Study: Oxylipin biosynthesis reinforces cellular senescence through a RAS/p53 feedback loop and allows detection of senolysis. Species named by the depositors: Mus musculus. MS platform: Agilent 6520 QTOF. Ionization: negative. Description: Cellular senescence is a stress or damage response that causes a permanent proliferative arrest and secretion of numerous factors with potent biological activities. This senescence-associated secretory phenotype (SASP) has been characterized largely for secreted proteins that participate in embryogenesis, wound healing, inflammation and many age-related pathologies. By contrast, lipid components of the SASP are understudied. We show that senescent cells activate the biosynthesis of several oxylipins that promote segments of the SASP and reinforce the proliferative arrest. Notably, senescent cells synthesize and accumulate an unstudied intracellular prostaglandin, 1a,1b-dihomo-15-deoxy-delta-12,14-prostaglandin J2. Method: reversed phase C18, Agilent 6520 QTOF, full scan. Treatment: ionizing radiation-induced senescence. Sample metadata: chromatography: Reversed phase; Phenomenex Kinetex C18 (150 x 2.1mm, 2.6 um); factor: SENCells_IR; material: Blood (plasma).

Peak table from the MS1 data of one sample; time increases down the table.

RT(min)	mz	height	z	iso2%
24.38	184.179	8.9e2	-	-
24.38	431.346	8.8e2	-	-
24.39	556.328	2.3e3	-	-
24.39	558.326	1.5e3	-	-
24.39	794.560	1.2e3	-	-
24.39	673.389	1.1e3	-	-
24.39	846.536	1.1e3	-	-
24.39	227.197	1.0e3	-	-
24.39	781.535	7.7e2	-	-
24.41	151.077	8.9e2	-	-
24.41	143.106	8.3e2	-	-
24.43	157.087	1.3e3	-	-
24.43	167.103	9.6e2	-	-
24.43	225.183	9.0e2	-	-
24.44	455.311	1.4e3	-	-
24.44	868.598	1.2e3	-	-
24.44	898.570	9.2e2	-	-
24.44	337.241	8.6e2	-	-
24.44	495.401	8.3e2	-	-
24.48	129.088	1.3e3	-	-
24.48	181.119	1.1e3	-	-
24.48	425.318	8.0e2	-	-
24.49	495.310	1.5e3	-	-
24.49	215.135	1.3e3	-	-
24.49	814.546	1.0e3	-	-
24.49	949.598	8.7e2	-	-
24.51	295.250	9.5e2	-	-
24.53	116.971	1.2e3	-	-
24.53	1122.017	1.0e3	-	-
24.53	165.090	1.0e3	-	-
24.53	435.350	7.7e2	-	-
24.53	167.138	7.6e2	-	-
24.54	843.568	1.3e3	-	-
24.54	737.508	1.3e3	-	-
24.54	776.541	1.1e3	-	-
24.54	321.176	1.0e3	-	-
24.54	981.591	8.5e2	-	-
24.56	794.552	1.0e3	-	-
24.56	593.478	8.3e2	-	-
24.56	193.118	8.3e2	-	-
24.56	551.416	8.1e2	-	-
24.56	135.081	7.9e2	-	-
24.58	185.079	9.8e2	-	-
24.58	193.156	7.8e2	-	-
24.60	746.622	2.2e3	-	-
24.60	595.484	1.9e3	-	-
24.60	501.347	8.8e2	-	-
24.60	846.539	8.4e2	-	-
24.60	609.480	8.3e2	-	-
24.61	155.072	1.7e3	-	-
24.61	223.022	1.3e3	-	-
24.63	473.291	1.3e3	-	-
24.63	719.525	8.3e2	-	-
24.65	648.480	2.2e3	-	-
24.65	895.563	9.2e2	-	-
24.65	514.892	8.4e2	-	-
24.65	795.558	8.0e2	-	-
24.66	295.258	1.5e3	-	-
24.66	195.136	1.5e3	-	-
24.66	257.171	1.3e3	-	-
24.66	143.068	1.2e3	-	-
24.66	151.077	9.2e2	-	-
24.66	407.327	7.9e2	-	-
24.68	397.312	7.6e2	-	-
24.70	503.355	1.4e3	-	-
24.70	703.594	1.3e3	-	-
24.70	853.557	9.5e2	-	-
24.70	716.507	9.3e2	-	-
24.70	916.593	8.3e2	-	-
24.70	917.578	7.8e2	-	-
24.71	707.535	8.0e2	-	-
24.73	437.348	9.5e2	-	-
24.73	605.467	7.6e2	-	-
24.75	595.476	1.6e3	-	-
24.75	539.406	1.5e3	-	-
24.75	713.294	1.4e3	-	-
24.75	495.408	1.3e3	-	-
24.75	915.578	1.0e3	-	-
24.75	355.246	9.6e2	-	-
24.75	695.314	9.2e2	-	-
24.75	363.941	9.1e2	-	-
24.75	433.219	8.2e2	-	-
24.75	367.318	8.1e2	-	-
24.75	849.574	8.0e2	-	-
24.76	157.080	1.6e3	-	-
24.76	637.478	9.3e2	-	-
24.76	91.022	8.3e2	-	-
24.76	537.409	7.9e2	-	-
24.76	393.315	7.8e2	-	-
24.76	427.308	7.7e2	-	-
24.78	197.139	1.2e3	-	-
24.78	750.542	8.1e2	-	-
24.78	88.989	7.8e2	-	-
24.80	818.570	1.7e3	-	-
24.80	653.468	1.3e3	-	-
24.80	537.392	1.1e3	-	-
24.80	799.480	1.1e3	-	-
24.80	870.557	1.1e3	-	-
24.80	518.305	9.4e2	-	-
24.80	885.552	9.0e2	-	-
24.80	709.946	8.5e2	-	-
24.80	714.494	7.8e2	-	-
24.81	325.237	1.7e3	-	-
24.81	381.328	1.6e3	-	-
24.81	423.353	1.1e3	-	-
24.81	123.045	8.7e2	-	-
24.81	947.531	7.7e2	-	-
24.83	167.071	1.6e3	-	-
24.83	131.070	1.5e3	-	-
24.83	517.305	1.5e3	-	-
24.83	607.493	1.1e3	-	-
24.83	279.229	1.1e3	-	-
24.85	868.562	2.0e3	-	-
24.85	873.560	1.9e3	-	-
24.85	511.394	1.2e3	-	-
24.85	947.511	1.2e3	-	-
24.85	948.568	1.0e3	-	-
24.85	797.513	1.0e3	-	-
24.85	922.579	9.8e2	-	-
24.85	429.335	9.0e2	-	-
24.85	848.563	7.6e2	-	-
24.85	813.506	7.6e2	-	-
24.86	643.570	1.1e3	-	-
24.86	623.488	1.1e3	-	-
24.86	183.066	9.9e2	-	-
24.86	728.578	8.5e2	-	-
24.88	143.104	1.4e3	-	-
24.88	333.276	1.0e3	-	-
24.88	165.091	8.7e2	-	-
24.88	341.239	8.6e2	-	-
24.88	109.029	8.0e2	-	-
24.90	737.536	1.6e3	-	-
24.90	297.252	1.6e3	-	-
24.90	1055.938	1.2e3	-	-
24.90	547.380	1.1e3	-	-
24.90	671.459	8.0e2	-	-
24.90	983.619	7.7e2	-	-
24.92	325.239	2.2e3	-	-
24.92	179.106	1.2e3	-	-
24.93	1055.949	1.7e3	-	-
24.93	329.284	1.2e3	-	-
24.93	709.943	9.5e2	-	-
24.93	345.276	8.8e2	-	-
24.93	118.059	8.5e2	-	-
24.95	494.427	1.9e3	-	-
24.95	741.519	1.4e3	-	-
24.95	649.457	1.3e3	-	-
24.95	795.517	1.1e3	-	-
24.97	155.104	1.9e3	-	-
24.97	213.144	1.7e3	-	-
24.97	411.332	1.0e3	-	-
24.97	775.548	8.1e2	-	-
24.98	174.967	1.4e3	-	-
24.98	153.056	1.3e3	-	-
24.98	507.425	1.2e3	-	-
24.98	93.033	9.8e2	-	-
24.98	473.308	9.5e2	-	-
25.00	229.169	1.8e3	-	-
25.00	539.394	1.8e3	-	-
25.00	655.425	1.5e3	-	-
25.00	735.535	1.3e3	-	-
25.00	1036.993	1.2e3	-	-
25.00	371.211	1.1e3	-	-
25.00	895.560	1.1e3	-	-
25.00	819.544	1.1e3	-	-
25.02	169.086	2.2e3	-	-
25.02	353.267	9.4e2	-	-
25.02	661.513	8.8e2	-	-
25.03	153.091	2.0e3	-	-
25.03	509.408	1.1e3	-	-
25.03	700.559	8.2e2	-	-
25.05	878.518	1.2e3	-	-
25.05	770.864	1.1e3	-	-
25.05	331.145	1.0e3	-	-
25.05	477.383	9.7e2	-	-
25.05	1021.128	9.5e2	-	-
25.05	983.014	9.3e2	-	-
25.05	948.583	9.3e2	-	-
25.05	693.489	9.2e2	-	-
25.05	514.894	7.9e2	-	-
25.07	85.065	1.8e3	-	-
25.07	157.087	1.7e3	-	-
25.07	211.137	1.5e3	-	-
25.07	381.334	1.4e3	-	-
25.07	425.329	1.0e3	-	-
25.07	187.061	7.7e2	-	-
25.08	395.333	1.4e3	-	-
25.08	439.332	9.0e2	-	-
25.08	157.051	8.9e2	-	-
25.10	595.485	1.8e3	-	-
25.10	519.333	1.4e3	-	-
25.10	599.372	1.3e3	-	-
25.10	567.383	1.3e3	-	-
25.10	923.598	1.0e3	-	-
25.10	118.059	7.6e2	-	-
25.12	841.968	1.2e3	-	-
25.12	167.103	1.0e3	-	-
25.12	220.146	7.8e2	-	-
25.13	457.319	8.8e2	-	-
25.13	661.524	7.7e2	-	-
